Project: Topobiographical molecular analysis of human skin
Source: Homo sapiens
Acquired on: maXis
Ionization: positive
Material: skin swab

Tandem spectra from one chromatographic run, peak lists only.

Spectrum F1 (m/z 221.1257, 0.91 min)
154.0751 100
219.0512 19
112.9920 9
105.0393 9
115.0075 8
156.0700 8
96.0312 5
191.0566 4
155.0753 4

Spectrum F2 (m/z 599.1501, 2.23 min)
337.0592 100
179.0018 39
197.0128 36
319.0483 35
459.0938 30
338.0617 28
460.1007 20
215.0239 19
233.0356 15
356.0729 15
355.0708 13
180.0018 13
320.0473 12
163.9777 9
181.9898 6
477.1036 6
216.0277 6
201.0056 6
235.0338 6
215.0895 5
234.0397 5
459.0390 5

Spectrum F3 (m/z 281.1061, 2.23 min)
141.0547 100
126.0315 41
142.0558 17
213.9930 12
257.9818 11
239.9710 11
256.0467 6
197.0106 5
127.0352 5
258.0836 4
125.0243 4
230.9916 4
135.9526 3
135.9804 3
139.0391 3
195.9824 3
179.9488 3
279.1538 3
124.9309 3
174.1292 3
181.0894 3
212.9808 3

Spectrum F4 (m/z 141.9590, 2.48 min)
126.0304 100
97.0297 53
127.9555 37
127.0307 36
139.9840 30
119.9766 29
112.0881 26
116.9300 26

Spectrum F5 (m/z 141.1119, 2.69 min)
126.0304 100
127.1719 52
107.0831 46
116.9709 46
125.0932 43
112.0861 41
141.1111 33

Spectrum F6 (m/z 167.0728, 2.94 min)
167.0705 100
111.0448 95
139.0749 67
112.0475 19
140.0772 18
149.9667 12
125.9865 9
147.9524 8
110.0350 7
122.0676 6
126.9703 6
139.0466 6
93.0356 5

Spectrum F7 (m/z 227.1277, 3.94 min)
227.1250 100
145.9278 11
179.0191 7
181.9571 7
186.9564 7
200.0904 7
114.9718 6
145.1267 6
192.8646 5
100.1128 5
130.9482 5
128.9560 5
163.9419 5
176.9211 5
184.9552 4
184.9840 4
185.0921 4
204.9662 4
185.9692 4

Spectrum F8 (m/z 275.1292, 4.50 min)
275.1252 100
157.0489 10
129.0189 8
206.1653 7
149.0156 6
231.1347 6
235.9564 6
162.0118 5
130.0782 5
154.1188 5
166.0296 5
230.0834 5
254.9515 5

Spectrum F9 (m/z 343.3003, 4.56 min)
240.2316 100
241.2342 15
163.0760 14
268.2425 8
189.1143 6
245.0798 6
261.0496 6
323.1714 6
127.9916 6
177.9169 5
265.0965 5
313.2696 5
135.0569 5

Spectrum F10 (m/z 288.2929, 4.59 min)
271.1907 100
245.0772 40
272.1933 40
245.0331 27
227.0365 25
268.9137 25
245.1696 25
106.0794 24
98.0685 23
211.9953 23
163.1489 21
199.8684 19
209.0070 19
286.2856 19
246.0785 18

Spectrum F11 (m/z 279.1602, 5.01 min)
279.1561 100
231.9275 11
192.1530 7
157.0485 7
243.9606 7
186.9360 6
220.9457 6
129.0193 6
160.9860 6
160.0290 5
179.0005 5
107.0831 4

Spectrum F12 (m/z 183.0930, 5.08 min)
172.0838 100
160.0736 73
181.0882 66
127.9804 65
169.0803 54
109.1034 43
141.9555 43
151.1095 43
111.0790 41
159.9712 40
133.0956 38
131.9740 36
153.0693 31
176.8657 31
177.1725 31
111.0466 30
132.0654 29
181.0632 29
146.0384 28
173.0814 28
144.0677 27
106.0795 25
